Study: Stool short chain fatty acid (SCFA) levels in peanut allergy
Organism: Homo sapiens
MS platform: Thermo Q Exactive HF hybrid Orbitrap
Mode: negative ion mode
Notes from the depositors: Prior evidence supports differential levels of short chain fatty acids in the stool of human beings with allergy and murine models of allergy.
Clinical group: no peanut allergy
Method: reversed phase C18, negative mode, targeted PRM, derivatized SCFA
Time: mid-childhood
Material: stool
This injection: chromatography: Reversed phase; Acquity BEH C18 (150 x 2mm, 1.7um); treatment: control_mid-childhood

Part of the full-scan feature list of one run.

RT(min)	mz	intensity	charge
8.14	175.0181	9.1e3	-
8.15	311.1690	2.4e4	-
8.15	301.1235	2.3e4	-
8.15	467.1258	1.8e4	-
8.15	387.0103	1.4e4	-
8.15	446.9064	2.7e4	-
8.15	214.9945	2.0e4	-
8.15	431.0163	1.8e4	-
8.16	331.0224	2.5e4	-
8.16	294.9535	2.5e4	-
8.16	263.0041	2.0e4	-
8.16	300.9025	1.6e4	-
8.16	405.0009	1.4e4	-
8.16	303.0076	3.0e4	-
8.16	371.1067	2.5e4	-
8.16	317.0231	2.3e4	-
8.16	182.9211	2.2e4	-
8.16	385.1225	1.7e4	-
8.17	333.0350	2.7e4	-
8.17	159.8931	2.4e4	-
8.17	258.9167	2.2e4	-
8.17	207.0047	2.1e4	-
8.17	240.9288	2.0e4	-
8.17	361.9984	1.6e4	-
8.17	364.1346	1.5e4	-
8.17	313.1238	3.1e4	-
8.17	173.0026	2.7e4	-
8.17	403.1130	2.5e4	-
8.17	190.9932	1.7e4	-
8.17	485.1166	1.6e4	-
8.18	340.1038	2.8e4	-
8.18	235.8625	2.5e4	-
8.18	263.1568	2.2e4	-
8.18	325.0325	2.1e4	-
8.18	287.0164	2.0e4	-
8.18	218.9886	2.0e4	-
8.18	204.9890	1.9e4	-
8.18	427.9885	1.9e4	-
8.18	187.0971	1.6e4	-
8.18	335.0338	2.9e4	-
8.18	334.0255	2.8e4	-
8.18	289.1003	2.5e4	-
8.18	171.0069	2.5e4	-
8.18	367.0111	2.3e4	-
8.18	219.9503	1.9e4	-
8.18	301.0483	1.8e4	-
8.19	239.0149	2.6e4	-
8.19	253.0107	2.5e4	-
8.19	260.0777	2.5e4	-
8.19	176.8167	2.5e4	-
8.19	214.9947	2.4e4	-
8.19	235.9906	2.3e4	-
8.19	257.0256	2.2e4	-
8.19	189.9207	1.9e4	-
8.19	486.1772	1.8e4	-
8.19	261.0005	3.2e4	-
8.20	336.0817	2.4e4	-
8.20	286.9086	2.2e4	-
8.20	434.9989	2.0e4	-
8.20	176.9598	1.8e4	-
8.20	356.8311	1.6e4	-
8.21	164.9281	2.1e4	-
8.21	174.9970	1.3e4	-
8.21	199.0021	1.2e4	-
8.21	226.1714	1.2e4	-
8.21	321.9850	9.6e3	-
8.22	329.0076	1.5e4	-
8.22	235.8510	8.1e3	-
8.22	289.0321	2.2e4	-
8.22	180.9230	1.6e4	-
8.22	166.9072	1.3e4	-
8.22	180.8125	1.1e4	-
8.22	232.9446	1.1e4	-
8.22	219.8625	1.0e4	-
8.22	220.9843	9.6e3	-
8.22	252.9943	8.9e3	-
8.22	215.0135	8.2e3	-
8.22	343.0227	6.4e3	-
8.23	241.8826	2.4e4	-
8.23	168.9888	1.6e4	-
8.23	193.9264	1.1e4	-
8.23	332.9223	6.2e3	-
8.23	320.8913	1.1e4	-
8.23	253.0307	1.1e4	-
8.23	231.0077	1.0e4	-
8.23	221.0242	7.4e3	-
8.23	405.0010	7.4e3	-
8.23	259.8564	6.7e3	-
8.23	325.9015	6.5e3	-
8.23	154.9918	6.0e3	-
8.24	171.8305	1.7e4	-
8.24	181.0113	7.6e3	-
8.24	249.0193	8.6e3	-
8.24	318.8753	5.9e3	-
8.24	420.8419	1.7e4	-
8.24	198.9225	1.1e4	-
8.25	277.8771	1.4e4	-
8.25	350.0129	1.0e4	-
8.25	224.9213	1.0e4	-
8.25	175.0182	6.3e3	-
8.25	219.9500	8.9e3	-
8.25	247.0201	8.3e3	-
8.25	200.9193	6.8e3	-
8.26	235.9904	2.0e4	-
8.26	445.1121	1.4e4	-
8.26	155.9307	7.2e3	-
8.26	424.8189	6.0e3	-
8.26	207.9843	7.2e3	-
8.27	368.8901	1.0e4	-
8.27	307.8753	6.9e3	-
8.27	248.9797	6.1e3	-
8.27	192.8900	7.7e3	-
8.27	362.9415	7.3e3	-
8.27	153.0161	6.2e3	-
8.27	273.0007	6.2e3	-
8.27	230.9089	6.2e3	-
8.28	170.9868	1.4e4	-
8.28	226.9005	8.8e3	-
8.28	353.0049	6.7e3	-
8.28	222.8991	6.0e3	-
8.28	322.8872	8.3e3	-
8.28	231.0083	8.1e3	-
8.28	322.9777	6.3e3	-
8.28	421.9857	6.1e3	-
8.28	243.0092	5.8e3	-
8.29	228.1605	2.8e4	-
8.29	361.0716	2.1e4	-
8.29	307.8909	7.5e3	-
8.29	388.0906	7.1e3	-
8.29	363.0686	6.4e3	-
8.29	355.8624	6.1e3	-
8.29	209.9187	5.9e3	-
8.29	363.0430	1.8e4	-
8.29	326.0919	1.3e4	-
8.29	300.0263	8.5e3	-
8.29	174.9971	7.5e3	-
8.29	429.8602	6.4e3	-
8.29	242.9862	6.3e3	-
8.30	265.8513	2.9e4	-
8.30	235.8616	2.0e4	-
8.30	317.0374	1.1e4	-
8.30	212.9107	8.2e3	-
8.30	208.0725	7.7e3	-
8.30	295.0413	7.0e3	-
8.30	226.9179	8.8e3	-
8.30	329.0434	6.0e3	-
8.31	170.9868	1.5e4	-
8.31	297.0008	6.4e3	-
8.31	280.0943	2.1e4	-
8.31	236.9792	1.9e4	-
8.31	207.8778	6.9e3	-
8.31	424.8189	6.9e3	-
8.32	297.0170	8.0e3	-
8.32	248.0678	9.6e3	-
8.32	307.1416	9.0e3	-
8.32	317.0434	6.5e3	-
8.32	259.8563	6.3e3	-
8.32	184.8952	6.0e3	-
8.32	221.8424	5.9e3	-
8.32	349.9380	2.3e4	-
8.32	301.9187	1.6e4	-
8.32	195.0246	7.7e3	-
8.33	235.9909	1.9e4	-
8.33	213.1130	7.8e3	-
8.33	207.9845	6.5e3	-
8.33	354.9840	6.0e3	-
8.33	324.8591	7.0e3	-
8.33	194.0567	6.9e3	-
8.34	201.0541	7.3e3	-
8.34	355.0039	6.5e3	-
8.34	345.0183	6.0e3	-
8.34	190.9932	1.3e4	-
8.34	201.9321	8.3e3	-
8.34	293.0259	7.6e3	-
8.34	225.9157	7.1e3	-
8.34	436.8777	6.2e3	-
8.35	366.1868	6.7e3	-
8.36	287.9130	6.9e3	-
8.36	273.0006	6.0e3	-
8.36	262.8516	1.1e4	-
8.36	231.0084	7.7e3	-
8.36	221.9028	7.1e3	-
8.36	267.0065	6.1e3	-
8.37	214.0484	7.0e3	-
8.37	352.8727	6.7e3	-
8.37	352.1750	1.5e4	-
8.37	282.9500	1.3e4	-
8.37	247.9239	9.8e3	-
8.37	174.9977	8.7e3	-
8.37	227.0311	7.4e3	-
8.38	265.9109	1.9e4	-
8.38	235.0036	9.4e3	-
8.38	170.9867	1.2e4	-
8.39	315.1918	1.9e4	-
8.39	273.9188	1.2e4	-
8.39	207.0248	9.8e3	-
8.39	379.1938	9.6e3	-
8.39	330.8997	9.4e3	-
8.39	269.0258	7.9e3	-
8.39	348.9933	6.3e3	-
8.39	488.8293	6.2e3	-
8.39	184.8893	1.1e4	-
8.39	379.0041	7.7e3	-
8.39	338.1000	7.2e3	-
8.40	226.9003	6.2e3	-
8.40	222.8991	5.8e3	-
8.40	170.9867	1.3e4	-
8.40	376.1883	6.4e3	-
8.41	453.0938	1.2e4	-
8.41	322.1604	6.6e3	-
8.41	199.8047	1.4e4	-
8.41	317.0433	7.1e3	-
8.41	424.8188	6.2e3	-
8.42	212.9979	8.3e3	-
8.42	230.9089	7.0e3	-
8.42	231.0073	6.8e3	-
8.42	238.0469	1.6e4	-
8.42	485.1047	8.8e3	-
8.42	343.0228	7.9e3	-
8.42	327.0477	6.4e3	-
8.42	261.8926	6.2e3	-
8.43	239.0925	2.0e4	-
8.43	170.9868	1.2e4	-
8.43	172.8297	9.8e3	-
8.43	208.0725	8.7e3	-
8.43	151.0393	6.1e3	-
8.43	388.1713	2.0e4	-
8.43	235.9909	2.0e4	-
8.43	201.1130	1.3e4	-
8.44	195.8105	2.0e4	-
8.44	450.1679	1.7e4	-
8.44	293.8853	1.6e4	-
8.44	174.9969	8.4e3	-
8.44	186.9984	8.1e3	-
8.44	295.0414	6.9e3	-
8.44	307.8752	6.2e3	-
8.44	225.9158	5.8e3	-
8.45	306.0735	2.6e4	-
8.45	235.8622	1.9e4	-
8.45	283.9473	8.4e3	-
8.45	278.9902	8.0e3	-
8.45	207.8783	6.4e3	-
8.45	226.9007	6.2e3	-
8.45	396.9898	2.1e4	-
8.45	472.9671	9.2e3	-
8.45	218.8537	6.5e3	-
8.46	398.9879	2.1e4	1
8.46	301.0969	1.7e4	-
8.46	437.9699	1.6e4	-
8.46	404.0638	1.2e4	-
8.46	462.9385	8.8e3	-
8.46	398.0671	7.7e3	-
8.46	405.0011	7.6e3	-
8.46	188.9327	7.2e3	-
8.46	275.9065	6.8e3	-
8.46	347.1023	1.9e4	-
8.46	209.9352	1.6e4	-
8.46	470.9700	1.3e4	-
8.46	161.8934	9.1e3	-
8.46	271.0414	8.8e3	-
8.46	436.0746	8.7e3	-
8.46	397.9983	8.5e3	-
8.46	333.9386	8.3e3	-
8.46	355.0038	7.3e3	-
8.46	460.9415	6.8e3	-
8.46	389.0068	5.9e3	-
8.47	491.0276	1.9e4	-
8.47	250.1451	1.1e4	-
8.47	400.0249	8.1e3	-
8.47	200.9192	7.2e3	-
8.47	168.0296	6.9e3	-
8.47	403.8790	6.9e3	-
8.47	386.9905	6.9e3	-
8.47	193.9318	1.2e4	-
8.47	233.9468	8.7e3	-
8.47	377.0447	8.1e3	-
8.47	352.8727	6.0e3	-
8.47	267.9091	9.9e3	-
8.47	221.9028	7.9e3	-
8.47	265.1085	7.7e3	-
8.47	251.0514	5.9e3	-
8.48	196.9215	1.7e4	-
8.48	158.8924	9.7e3	-
8.48	325.9015	6.8e3	-
8.48	230.9090	6.3e3	-
8.48	235.8511	6.2e3	-
8.48	287.9131	6.1e3	-
8.48	279.0101	6.0e3	-
8.48	180.8124	5.8e3	-
8.48	235.9904	2.0e4	-
8.48	310.1605	1.7e4	-
8.48	181.0088	7.5e3	-
8.48	207.9843	6.9e3	-
8.48	194.0568	6.6e3	-
8.49	162.9981	8.0e3	-
8.49	307.8753	7.1e3	-
8.49	385.0315	6.3e3	-
8.49	202.9971	6.2e3	-
8.49	409.0148	7.1e3	-
8.49	217.0293	6.8e3	-
8.49	329.0435	6.4e3	-
8.50	307.1417	2.7e4	-
8.50	209.9187	6.3e3	-
8.50	230.9889	5.9e3	-
8.51	170.9868	1.2e4	-
8.51	231.0089	9.6e3	-
8.51	320.9820	7.3e3	-
8.51	233.0244	6.9e3	-
8.51	259.8563	6.8e3	-
8.51	343.9065	6.7e3	-
8.51	330.1102	1.3e4	-
8.51	376.1157	1.1e4	-
8.51	294.1102	7.3e3	-
8.51	217.0093	6.4e3	-
8.51	298.1209	1.5e4	-
8.51	333.8987	7.1e3	-
8.52	252.1153	1.8e4	-
8.52	192.8901	7.8e3	-
8.52	339.9090	6.2e3	-
8.52	166.9262	1.0e4	-
8.52	181.0100	6.7e3	-
8.53	183.0069	8.9e3	-
8.53	174.9972	8.1e3	-
8.53	327.0478	7.0e3	-
8.53	235.8614	2.0e4	-
8.53	190.9933	1.2e4	-
8.53	207.8777	6.3e3	-
8.53	429.8605	5.8e3	-
8.54	219.8625	8.4e3	-
8.54	209.9188	6.9e3	-
8.54	411.0105	6.6e3	-
8.54	227.0311	6.2e3	-
8.54	197.0028	6.0e3	-
8.54	288.9370	6.0e3	-
8.54	187.9414	8.5e3	-
8.54	436.8780	6.1e3	-
8.55	355.0039	7.8e3	-
8.55	187.8732	7.3e3	-
8.55	180.9913	7.0e3	-
8.55	273.0008	6.0e3	-
8.55	403.8790	7.9e3	-
8.55	423.0084	6.4e3	-
8.55	314.8745	6.3e3	-
8.55	184.8950	6.2e3	-
8.56	345.0184	8.9e3	-
8.56	419.0168	6.1e3	-
8.56	168.9912	5.8e3	-
8.56	173.8286	2.3e4	-
8.56	170.9868	1.2e4	-
8.56	311.8339	9.0e3	-
8.56	255.0064	7.3e3	-
8.57	203.8442	9.5e3	-
8.57	154.9180	7.1e3	-
8.57	213.1131	6.5e3	-
8.57	153.0161	6.2e3	-
8.57	329.0435	6.1e3	-
8.57	409.0149	5.8e3	-
8.58	235.9904	2.0e4	-
8.58	207.9843	6.4e3	-
8.58	202.9971	6.1e3	-
8.59	168.8356	1.2e4	-
8.59	190.9932	9.9e3	-
8.59	304.9144	1.2e4	-
8.59	399.9205	6.4e3	-
8.60	324.8591	6.5e3	-
8.60	194.0568	6.0e3	-
8.60	275.9065	7.7e3	-
8.60	470.2055	7.5e3	-
8.60	325.9016	7.5e3	-
8.60	175.0182	6.6e3	-
8.60	488.8295	6.4e3	-
8.61	170.9868	1.1e4	-
8.61	229.0105	2.2e4	-
8.61	190.9932	1.0e4	-
8.62	259.8165	1.2e4	-
8.62	235.0036	8.4e3	-
8.62	223.0554	6.9e3	-
8.62	405.0010	6.2e3	-
8.62	379.2344	3.1e4	-
8.62	185.0063	7.1e3	-
8.62	325.0124	6.1e3	-
8.63	254.8924	1.0e4	-
8.63	217.0293	9.6e3	-
8.63	186.8876	7.9e3	-
8.63	154.9954	7.8e3	-
8.63	235.8619	2.0e4	-
8.63	221.9211	9.9e3	-
8.63	485.9950	9.8e3	-
8.63	174.9972	8.8e3	-
8.63	207.8780	6.4e3	-
8.63	350.9929	6.1e3	-
8.63	450.1024	3.4e4	-
8.63	219.9232	1.8e4	-
8.63	483.9974	1.7e4	-
8.63	164.8949	8.9e3	-
8.63	174.9145	8.7e3	-
8.63	409.0147	7.9e3	-
8.63	153.8678	7.6e3	-
8.63	441.0785	7.0e3	-
8.63	228.9086	6.7e3	-
